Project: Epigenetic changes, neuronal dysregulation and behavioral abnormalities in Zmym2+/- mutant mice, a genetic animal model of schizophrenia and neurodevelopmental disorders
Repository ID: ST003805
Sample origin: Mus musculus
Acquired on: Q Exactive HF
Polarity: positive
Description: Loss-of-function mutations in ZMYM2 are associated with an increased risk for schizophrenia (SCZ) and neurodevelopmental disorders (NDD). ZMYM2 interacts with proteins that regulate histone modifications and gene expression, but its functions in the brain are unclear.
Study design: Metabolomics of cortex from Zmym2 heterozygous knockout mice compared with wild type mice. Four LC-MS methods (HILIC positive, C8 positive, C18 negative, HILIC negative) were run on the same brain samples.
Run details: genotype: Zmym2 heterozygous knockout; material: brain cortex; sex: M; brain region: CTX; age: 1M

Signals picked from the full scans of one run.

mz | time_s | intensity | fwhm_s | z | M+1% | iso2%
114.092 | 222 | 5.0e5 | 15 | - | - | -
153.041 | 222 | 5.2e5 | 2 | - | - | -
86.060 | 223 | 2.9e5 | 8 | - | - | -
123.092 | 224 | 6.0e5 | 9 | 1 | 8 | -
153.041 | 225 | 2.3e6 | 2 | - | - | -
165.112 | 225 | 2.0e6 | 14 | 1 | 8 | -
100.076 | 225 | 2.4e6 | 3 | - | - | -
196.170 | 225 | 1.1e6 | 7 | - | - | -
182.139 | 225 | 5.4e5 | 17 | - | - | -
281.196 | 227 | 7.9e5 | 9 | - | - | -
100.076 | 227 | 2.3e6 | 1 | - | - | -
198.186 | 227 | 2.0e6 | 3 | - | - | -
159.052 | 227 | 1.2e6 | 6 | - | - | -
196.170 | 227 | 1.1e6 | 3 | - | - | -
113.035 | 227 | 6.8e5 | 6 | - | - | -
123.092 | 227 | 6.0e5 | 4 | - | - | -
116.046 | 227 | 3.4e5 | 14 | - | - | -
100.076 | 228 | 2.4e6 | 2 | - | - | -
281.196 | 228 | 9.1e5 | 9 | - | - | -
100.076 | 229 | 2.3e6 | 1 | - | - | -
159.052 | 230 | 1.1e6 | 3 | - | - | -
123.056 | 230 | 1.0e6 | 1 | - | - | -
166.098 | 230 | 9.6e5 | 8 | - | - | -
298.222 | 230 | 3.4e5 | 18 | - | - | -
208.099 | 230 | 5.8e5 | 7 | - | - | -
100.076 | 231 | 2.1e6 | 2 | - | - | -
247.093 | 232 | 5.0e5 | 12 | - | - | -
115.051 | 232 | 3.9e5 | 14 | - | - | -
208.099 | 232 | 9.1e5 | 2 | - | - | -
198.186 | 232 | 1.8e6 | 2 | - | - | -
166.098 | 233 | 9.6e5 | 12 | - | - | -
196.170 | 233 | 1.2e6 | 2 | - | - | -
209.139 | 233 | 1.0e6 | 2 | - | - | -
308.132 | 233 | 9.6e5 | 8 | - | - | -
80.050 | 233 | 2.9e5 | 3 | - | - | -
713.067 | 233 | 6.3e5 | 12 | 1 | 10 | -
210.115 | 233 | 5.6e5 | 6 | - | - | -
340.047 | 233 | 4.1e5 | 12 | - | - | -
193.088 | 233 | 3.5e5 | 6 | - | - | -
709.073 | 233 | 3.3e5 | 12 | - | - | -
335.147 | 233 | 3.0e5 | 9 | - | - | -
711.070 | 234 | 5.4e5 | 12 | - | - | -
338.050 | 234 | 5.1e5 | 13 | - | - | -
100.076 | 234 | 2.3e6 | 4 | - | - | -
124.053 | 234 | 1.8e6 | 1 | - | - | -
307.135 | 234 | 5.6e5 | 7 | - | - | -
336.144 | 234 | 4.4e5 | 9 | - | - | -
207.103 | 234 | 4.3e5 | 6 | - | - | -
79.042 | 234 | 3.6e5 | 2 | - | - | -
310.147 | 234 | 2.7e5 | 9 | 1 | 15 | -
80.049 | 235 | 4.6e5 | 1 | - | - | -
208.099 | 235 | 1.6e6 | 4 | 1 | 8 | -
236.111 | 235 | 6.6e5 | 7 | - | - | -
176.056 | 235 | 3.0e5 | 6 | - | - | -
715.064 | 235 | 5.6e5 | 11 | - | - | -
444.057 | 235 | 3.0e5 | 11 | - | - | -
79.042 | 235 | 5.5e5 | 1 | - | - | -
446.054 | 235 | 3.7e5 | 9 | - | - | -
100.076 | 236 | 2.5e6 | 2 | - | - | -
717.061 | 236 | 3.1e5 | 11 | - | - | -
209.138 | 236 | 2.6e6 | 1 | - | - | -
80.049 | 236 | 5.7e5 | 1 | - | - | -
206.103 | 236 | 3.7e5 | 8 | - | - | -
114.067 | 236 | 9.0e5 | 27 | - | - | -
196.170 | 236 | 1.3e6 | 3 | - | - | -
113.035 | 236 | 5.5e5 | 2 | - | - | -
399.347 | 236 | 3.3e5 | 7 | - | - | -
154.038 | 236 | 3.2e5 | 6 | - | - | -
275.106 | 237 | 3.4e5 | 15 | - | - | -
631.123 | 237 | 4.2e5 | 6 | - | - | -
119.061 | 237 | 4.1e5 | 9 | - | - | -
80.050 | 238 | 8.1e5 | 2 | - | - | -
197.173 | 238 | 2.8e5 | 6 | - | - | -
123.443 | 239 | 2.9e5 | 10 | - | - | -
100.076 | 240 | 2.2e6 | 3 | - | - | -
78.034 | 240 | 2.9e5 | 2 | - | - | -
123.063 | 240 | 8.8e5 | 2 | - | - | -
80.050 | 240 | 8.7e5 | 2 | - | - | -
123.061 | 240 | 8.2e5 | 4 | - | - | -
168.123 | 241 | 1.9e6 | 3 | - | - | -
79.042 | 241 | 8.1e5 | 6 | - | - | -
80.049 | 241 | 7.8e5 | 2 | - | - | -
79.042 | 242 | 8.2e5 | 3 | - | - | -
168.123 | 242 | 2.2e6 | 2 | - | - | -
100.076 | 242 | 2.3e6 | 3 | - | - | -
210.142 | 242 | 6.7e5 | 12 | - | - | -
80.050 | 243 | 6.5e5 | 2 | - | - | -
149.075 | 243 | 3.5e5 | 12 | - | - | -
168.123 | 243 | 2.6e6 | 1 | 1 | 9 | -
196.170 | 243 | 1.4e6 | 10 | - | - | -
125.071 | 244 | 1.4e6 | 22 | - | - | -
198.186 | 244 | 2.2e6 | 11 | - | - | -
89.060 | 244 | 1.3e6 | 6 | - | - | -
133.086 | 244 | 9.8e5 | 7 | 1 | 9 | -
158.086 | 244 | 3.0e5 | 3 | - | - | -
195.088 | 245 | 5.0e5 | 16 | - | - | -
191.049 | 245 | 4.4e5 | 3 | - | - | -
123.081 | 245 | 4.2e5 | 3 | - | - | -
123.031 | 245 | 4.4e5 | 3 | - | - | -
226.165 | 245 | 3.4e5 | 11 | - | - | -
158.081 | 245 | 1.4e6 | 3 | - | - | -
166.098 | 245 | 1.3e6 | 3 | - | - | -
168.123 | 246 | 3.0e6 | 4 | - | - | -
89.060 | 246 | 1.4e6 | 3 | - | - | -
123.092 | 246 | 3.7e5 | 9 | - | - | -
125.071 | 246 | 1.6e6 | 2 | - | - | -
267.180 | 246 | 1.3e6 | 3 | - | - | -
133.086 | 246 | 1.0e6 | 1 | - | - | -
159.083 | 246 | 9.8e5 | 7 | - | - | -
250.094 | 246 | 7.5e5 | 2 | - | - | -
112.057 | 246 | 3.9e5 | 9 | 1 | 15 | 12
196.155 | 246 | 3.1e5 | 8 | 1 | 12 | -
159.083 | 247 | 9.5e5 | 2 | - | - | -
133.086 | 247 | 8.6e5 | 4 | - | - | -
173.079 | 247 | 5.0e5 | 8 | 1 | 7 | -
100.076 | 248 | 2.7e6 | 4 | - | - | -
125.071 | 248 | 1.7e6 | 2 | - | - | -
86.060 | 249 | 5.0e5 | 5 | - | - | -
196.170 | 250 | 1.3e6 | 3 | - | - | -
191.049 | 250 | 9.9e5 | 7 | - | - | -
268.176 | 250 | 3.2e5 | 10 | - | - | -
100.076 | 250 | 2.6e6 | 3 | - | - | -
250.094 | 251 | 1.2e6 | 7 | 1 | 11 | -
268.184 | 252 | 4.0e5 | 10 | - | - | -
114.092 | 252 | 2.8e5 | 2 | - | - | -
196.170 | 252 | 1.3e6 | 2 | - | - | -
100.076 | 252 | 2.5e6 | 1 | - | - | -
124.059 | 252 | 2.5e6 | 3 | - | - | -
104.071 | 253 | 2.8e5 | 57 | - | - | -
100.076 | 253 | 2.7e6 | 1 | - | - | -
198.186 | 253 | 2.2e6 | 2 | - | - | -
284.207 | 253 | 1.3e6 | 10 | - | - | -
204.087 | 253 | 8.0e5 | 4 | - | - | -
86.060 | 253 | 5.9e5 | 5 | - | - | -
126.092 | 253 | 4.1e5 | 21 | - | - | -
139.050 | 253 | 6.4e5 | 4 | 1 | 8 | -
125.071 | 254 | 1.9e6 | 5 | 1 | 8 | -
104.071 | 254 | 3.0e5 | 2 | - | - | -
125.071 | 255 | 2.1e6 | 2 | - | - | -
139.050 | 255 | 6.4e5 | 3 | - | - | -
198.186 | 255 | 2.2e6 | 6 | - | - | -
166.098 | 255 | 1.5e6 | 14 | - | - | -
86.060 | 256 | 5.8e5 | 2 | - | - | -
118.065 | 256 | 3.1e5 | 3 | - | - | -
196.170 | 256 | 1.3e6 | 4 | - | - | -
191.049 | 256 | 5.0e5 | 2 | - | - | -
147.077 | 256 | 4.3e5 | 6 | - | - | -
342.249 | 256 | 4.2e5 | 9 | 1 | 17 | -
204.087 | 257 | 9.7e5 | 4 | - | - | -
114.092 | 257 | 2.8e5 | 6 | - | - | -
133.061 | 257 | 3.1e5 | 9 | - | - | -
115.051 | 257 | 2.9e5 | 8 | - | - | -
134.045 | 258 | 1.9e6 | 1 | 1 | 11 | -
204.087 | 258 | 9.8e5 | 1 | - | - | -
144.066 | 258 | 6.7e5 | 11 | - | - | -
177.059 | 258 | 4.7e5 | 1 | - | - | -
114.092 | 258 | 2.8e5 | 1 | - | - | -
114.067 | 258 | 8.9e5 | 7 | - | - | -
86.060 | 258 | 5.2e5 | 6 | - | - | -
155.082 | 258 | 2.9e5 | 23 | - | - | -
298.097 | 259 | 1.1e6 | 1 | - | - | -
88.039 | 259 | 2.6e6 | 1 | - | - | -
196.170 | 259 | 1.3e6 | 8 | - | - | -
135.048 | 259 | 5.3e5 | 1 | - | - | -
148.061 | 259 | 4.8e5 | 7 | - | - | -
196.126 | 260 | 1.4e6 | 1 | - | - | -
361.274 | 260 | 1.1e6 | 4 | 1 | 25 | -
204.087 | 260 | 9.1e5 | 3 | 1 | 10 | -
70.029 | 260 | 4.2e5 | 1 | - | - | -
226.069 | 260 | 2.8e5 | 10 | - | - | -
100.076 | 260 | 2.7e6 | 1 | - | - | -
191.049 | 260 | 6.1e5 | 7 | 1 | 11 | -
176.050 | 260 | 4.8e5 | 1 | - | - | -
116.035 | 260 | 2.3e6 | 1 | - | - | -
74.024 | 261 | 4.0e5 | 1 | - | - | -
206.103 | 261 | 3.4e5 | 6 | - | - | -
166.098 | 261 | 1.3e6 | 11 | - | - | -
124.059 | 261 | 9.8e5 | 8 | - | - | -
114.092 | 261 | 3.2e5 | 19 | - | - | -
125.071 | 261 | 1.1e6 | 3 | - | - | -
196.126 | 261 | 1.8e6 | 2 | - | - | -
70.029 | 262 | 6.3e5 | 2 | - | - | -
74.024 | 262 | 4.7e5 | 1 | - | - | -
100.076 | 262 | 2.5e6 | 3 | - | - | -
198.185 | 262 | 2.2e6 | 3 | - | - | -
114.067 | 263 | 1.2e6 | 12 | - | - | -
196.126 | 263 | 2.1e6 | 3 | - | - | -
148.061 | 263 | 1.5e6 | 3 | - | - | -
582.260 | 263 | 2.8e5 | 8 | - | - | -
135.048 | 263 | 2.6e6 | 2 | - | - | -
214.011 | 263 | 2.1e6 | 4 | - | - | -
176.051 | 264 | 1.4e6 | 4 | - | - | -
74.024 | 264 | 7.2e5 | 2 | - | - | -
177.112 | 264 | 3.1e5 | 8 | - | - | -
212.149 | 264 | 1.4e6 | 9 | - | - | -
126.092 | 264 | 4.5e5 | 20 | - | - | -
89.060 | 264 | 4.4e5 | 8 | - | - | -
70.029 | 265 | 1.1e6 | 3 | - | - | -
133.086 | 265 | 5.2e5 | 10 | - | - | -
176.098 | 265 | 3.1e5 | 7 | - | - | -
214.011 | 265 | 2.9e6 | 2 | - | - | -
351.103 | 265 | 7.9e5 | 8 | - | - | -
312.004 | 265 | 7.5e5 | 18 | - | - | -
136.062 | 265 | 6.8e5 | 7 | - | - | -
216.010 | 265 | 2.7e5 | 9 | - | - | -
199.041 | 265 | 2.1e6 | 2 | 1 | 4 | -
136.049 | 266 | 6.7e5 | 9 | - | - | -
154.061 | 266 | 4.3e5 | 8 | - | - | -
137.046 | 266 | 3.2e5 | 6 | - | - | -
172.061 | 266 | 2.7e6 | 3 | - | - | -
214.011 | 266 | 2.5e6 | 3 | 1 | 8 | -
70.029 | 266 | 1.3e6 | 3 | - | - | -
98.024 | 266 | 4.9e5 | 9 | - | - | -
400.020 | 266 | 4.8e5 | 9 | - | - | -
74.024 | 266 | 9.9e5 | 4 | - | - | -
177.053 | 266 | 8.6e5 | 9 | - | - | -
86.060 | 266 | 4.9e5 | 16 | - | - | -
286.103 | 266 | 3.7e5 | 7 | - | - | -
135.042 | 267 | 3.2e5 | 8 | - | - | -
132.077 | 267 | 5.9e5 | 19 | - | - | -
148.061 | 267 | 2.5e6 | 6 | 1 | 6 | -
339.289 | 267 | 1.2e6 | 5 | 1 | 18 | -
373.085 | 267 | 1.1e6 | 12 | - | - | -
254.033 | 267 | 1.0e6 | 10 | - | - | -
405.023 | 267 | 5.1e5 | 16 | - | - | -
135.048 | 268 | 2.9e6 | 4 | - | - | -
176.051 | 268 | 1.8e6 | 5 | - | - | -
70.029 | 268 | 1.2e6 | 2 | - | - | -
176.048 | 268 | 5.5e5 | 2 | - | - | -
173.064 | 268 | 2.8e5 | 10 | - | - | -
153.066 | 269 | 1.4e6 | 6 | - | - | -
100.076 | 269 | 2.5e6 | 2 | - | - | -
214.011 | 269 | 2.4e6 | 3 | - | - | -
74.024 | 269 | 7.5e5 | 2 | - | - | -
198.043 | 269 | 3.1e5 | 8 | 1 | 20 | -
102.055 | 269 | 2.9e5 | 11 | - | - | -
100.076 | 270 | 3.0e6 | 7 | - | - | -
104.071 | 270 | 7.0e5 | 11 | - | - | -
276.015 | 270 | 6.5e5 | 11 | - | - | -
84.044 | 271 | 8.6e5 | 13 | - | - | -
285.083 | 271 | 3.4e5 | 9 | - | - | -
198.186 | 271 | 2.1e6 | 4 | - | - | -
148.061 | 271 | 2.1e6 | 1 | - | - | -
176.052 | 271 | 1.0e6 | 2 | - | - | -
134.042 | 271 | 4.1e5 | 1 | - | - | -
70.029 | 271 | 7.6e5 | 3 | - | - | -
195.123 | 271 | 2.1e6 | 1 | - | - | -
134.047 | 271 | 9.5e5 | 2 | - | - | -
153.041 | 271 | 3.3e5 | 10 | - | - | -
125.071 | 272 | 1.4e6 | 9 | - | - | -
159.048 | 272 | 3.0e6 | 4 | 1 | 2 | -
166.098 | 272 | 1.0e6 | 2 | - | - | -
158.027 | 272 | 1.0e6 | 4 | - | - | -
135.048 | 272 | 1.5e6 | 3 | - | - | -
118.065 | 272 | 6.2e5 | 17 | - | - | -
141.001 | 272 | 4.8e5 | 14 | - | - | -
118.087 | 272 | 4.1e5 | 10 | - | - | -
270.191 | 273 | 1.5e6 | 8 | 1 | 13 | -
228.027 | 273 | 6.9e5 | 10 | - | - | -
213.057 | 273 | 6.2e5 | 9 | 1 | 12 | -
173.129 | 273 | 3.2e5 | 6 | 1 | 11 | -
104.071 | 274 | 6.9e5 | 2 | - | - | -
116.035 | 275 | 1.0e6 | 3 | - | - | -
176.051 | 275 | 3.1e5 | 3 | - | - | -
125.071 | 275 | 1.2e6 | 1 | - | - | -
114.067 | 275 | 8.9e5 | 3 | - | - | -
369.351 | 275 | 3.1e5 | 38 | - | - | -
198.186 | 276 | 2.0e6 | 2 | - | - | -
328.233 | 276 | 7.7e5 | 8 | 1 | 15 | -
100.076 | 276 | 2.6e6 | 2 | - | - | -
158.027 | 276 | 1.0e6 | 6 | - | - | -
180.033 | 276 | 7.8e5 | 7 | - | - | -
311.206 | 276 | 3.0e5 | 7 | - | - | -
215.093 | 278 | 2.1e6 | 70 | - | - | -
196.170 | 278 | 1.2e6 | 5 | - | - | -
114.067 | 278 | 8.0e5 | 3 | - | - | -
100.076 | 278 | 2.5e6 | 4 | - | - | -
198.186 | 279 | 2.1e6 | 3 | - | - | -
125.071 | 279 | 1.9e6 | 8 | - | - | -
166.098 | 279 | 1.1e6 | 3 | 1 | 10 | -
123.092 | 279 | 4.9e5 | 1 | - | - | -
100.076 | 279 | 2.3e6 | 1 | - | - | -
123.056 | 279 | 2.3e6 | 1 | - | - | -
198.186 | 280 | 2.0e6 | 1 | - | - | -
126.092 | 280 | 3.3e5 | 4 | - | - | -
125.071 | 280 | 2.0e6 | 1 | - | - | -
216.086 | 280 | 9.1e5 | 20 | - | - | -
123.092 | 280 | 4.7e5 | 1 | - | - | -
141.001 | 280 | 4.6e5 | 4 | 1 | 8 | -
627.535 | 281 | 1.4e6 | 3 | 1 | 40 | 10
158.027 | 281 | 1.1e6 | 3 | - | - | -
625.519 | 281 | 3.1e5 | 4 | - | - | -
100.076 | 282 | 2.4e6 | 4 | - | - | -
599.504 | 282 | 1.5e6 | 3 | 1 | 43 | 8
788.543 | 282 | 1.1e6 | 4 | 1 | 47 | 12
288.290 | 282 | 6.3e5 | 11 | - | - | -
196.170 | 283 | 1.2e6 | 5 | - | - | -
158.027 | 283 | 1.1e6 | 2 | - | - | -
216.086 | 283 | 8.3e5 | 5 | - | - | -
118.065 | 283 | 6.1e5 | 19 | - | - | -
198.186 | 283 | 2.1e6 | 4 | - | - | -
123.056 | 284 | 2.7e6 | 5 | - | - | -
125.071 | 284 | 2.1e6 | 4 | - | - | -
344.262 | 284 | 3.8e5 | 4 | 1 | 23 | -
123.056 | 284 | 2.5e6 | 2 | - | - | -
158.027 | 284 | 9.8e5 | 2 | - | - | -
603.535 | 285 | 3.5e5 | 4 | 1 | 43 | -
198.186 | 285 | 2.0e6 | 1 | - | - | -
771.515 | 286 | 5.0e5 | 8 | 1 | 51 | -
766.559 | 286 | 2.9e6 | 3 | 1 | 45 | 11
749.532 | 286 | 9.7e5 | 3 | 1 | 45 | 11
130.050 | 286 | 4.6e5 | 2 | - | - | -
158.027 | 286 | 1.0e6 | 1 | - | - | -
216.086 | 287 | 8.8e5 | 4 | - | - | -
377.146 | 287 | 5.6e5 | 7 | 1 | 21 | -
141.001 | 287 | 4.6e5 | 5 | - | - | -
190.071 | 287 | 3.2e5 | 7 | - | - | -
186.222 | 287 | 2.9e5 | 19 | - | - | -
114.092 | 287 | 2.9e5 | 49 | 1 | 7 | -
551.504 | 287 | 3.4e5 | 3 | 1 | 37 | 9
139.050 | 288 | 9.2e5 | 8 | - | - | -
196.170 | 288 | 1.2e6 | 3 | - | - | -
198.038 | 289 | 1.7e6 | 2 | - | - | -
195.088 | 289 | 2.9e5 | 9 | - | - | -
124.087 | 289 | 2.9e6 | 2 | - | - | -
125.071 | 289 | 2.2e6 | 7 | - | - | -
158.027 | 289 | 1.0e6 | 5 | - | - | -
216.086 | 289 | 8.0e5 | 5 | - | - | -
186.222 | 289 | 3.3e5 | 6 | - | - | -
132.077 | 289 | 3.2e5 | 14 | - | - | -
196.170 | 290 | 1.1e6 | 3 | - | - | -
86.060 | 290 | 3.1e5 | 16 | 1 | 6 | -
212.053 | 290 | 2.8e5 | 5 | 1 | 8 | -
124.087 | 291 | 2.9e6 | 2 | - | - | -
114.067 | 291 | 9.2e5 | 33 | - | - | -
148.061 | 291 | 7.1e5 | 5 | 1 | 6 | -
123.092 | 291 | 6.3e5 | 34 | - | - | -
130.050 | 291 | 5.7e5 | 7 | - | - | -
742.539 | 291 | 3.4e5 | 4 | - | - | -
147.077 | 291 | 2.7e5 | 6 | - | - | -
198.038 | 291 | 1.1e6 | 1 | - | - | -
196.170 | 292 | 1.1e6 | 1 | - | - | -
158.027 | 293 | 9.3e5 | 2 | - | - | -
196.170 | 293 | 1.0e6 | 1 | - | - | -
138.043 | 294 | 5.2e5 | 1 | - | - | -
625.519 | 295 | 2.2e6 | 4 | 1 | 42 | -
623.503 | 296 | 3.7e5 | 4 | - | - | -
125.071 | 296 | 8.4e5 | 2 | - | - | -
616.177 | 296 | 4.1e5 | 7 | 1 | 44 | -
599.504 | 297 | 2.2e6 | 3 | 1 | 49 | 9
314.217 | 297 | 5.4e5 | 6 | - | - | -
124.087 | 297 | 2.3e6 | 9 | - | - | -
182.104 | 298 | 1.0e6 | 7 | 1 | 12 | -
175.002 | 298 | 1.1e6 | 4 | - | - | -
295.066 | 298 | 7.0e5 | 3 | - | - | -
159.028 | 299 | 2.2e6 | 4 | - | - | -
274.081 | 299 | 6.3e5 | 5 | - | - | -
422.349 | 299 | 3.9e5 | 4 | - | - | -
79.021 | 299 | 5.8e5 | 6 | - | - | -
286.310 | 300 | 3.2e5 | 3 | - | - | -
427.109 | 300 | 7.9e5 | 4 | 1 | 13 | -
118.065 | 300 | 5.7e5 | 16 | - | - | -
110.035 | 300 | 5.4e5 | 8 | - | - | -
270.085 | 300 | 1.5e6 | 8 | 1 | 10 | -
119.036 | 300 | 4.9e5 | 7 | - | - | -
137.075 | 301 | 9.4e5 | 4 | - | - | -
137.018 | 301 | 3.3e5 | 1 | - | - | -
137.076 | 301 | 6.9e5 | 2 | - | - | -
137.063 | 301 | 2.8e5 | 3 | - | - | -
158.027 | 301 | 1.1e6 | 16 | - | - | -
216.086 | 301 | 8.1e5 | 15 | - | - | -
137.039 | 301 | 4.4e5 | 3 | - | - | -
198.186 | 302 | 1.9e6 | 9 | - | - | -
141.001 | 302 | 5.8e5 | 24 | - | - | -
100.076 | 302 | 2.4e6 | 7 | - | - | -
258.279 | 302 | 2.9e5 | 4 | - | - | -
74.097 | 302 | 3.1e5 | 21 | - | - | -
401.130 | 303 | 7.7e5 | 7 | - | - | -
132.077 | 303 | 3.9e5 | 19 | - | - | -
125.071 | 303 | 1.1e6 | 3 | - | - | -
86.060 | 303 | 3.6e5 | 28 | - | - | -
100.076 | 304 | 2.5e6 | 5 | - | - | -
314.146 | 304 | 6.4e5 | 6 | - | - | -
313.126 | 304 | 5.1e5 | 7 | 1 | 17 | -
125.071 | 305 | 1.7e6 | 2 | 1 | 8 | -
136.062 | 306 | 3.8e5 | 1 | - | - | -
307.044 | 306 | 2.0e6 | 8 | 1 | 12 | 7
153.066 | 306 | 1.0e6 | 1 | - | - | -
198.186 | 306 | 1.9e6 | 2 | - | - | -
559.151 | 306 | 1.8e6 | 13 | 1 | 23 | -
575.125 | 306 | 3.1e5 | 15 | - | - | -
136.062 | 307 | 1.8e6 | 2 | - | - | -
140.107 | 307 | 5.3e5 | 67 | - | - | -
138.043 | 307 | 1.3e6 | 3 | - | - | -
268.095 | 307 | 3.2e5 | 3 | - | - | -
124.087 | 307 | 2.0e6 | 3 | - | - | -
125.071 | 308 | 2.2e6 | 4 | - | - | -
198.186 | 308 | 2.0e6 | 2 | - | - | -
136.062 | 308 | 2.7e6 | 2 | - | - | -
166.098 | 308 | 7.2e5 | 13 | - | - | -
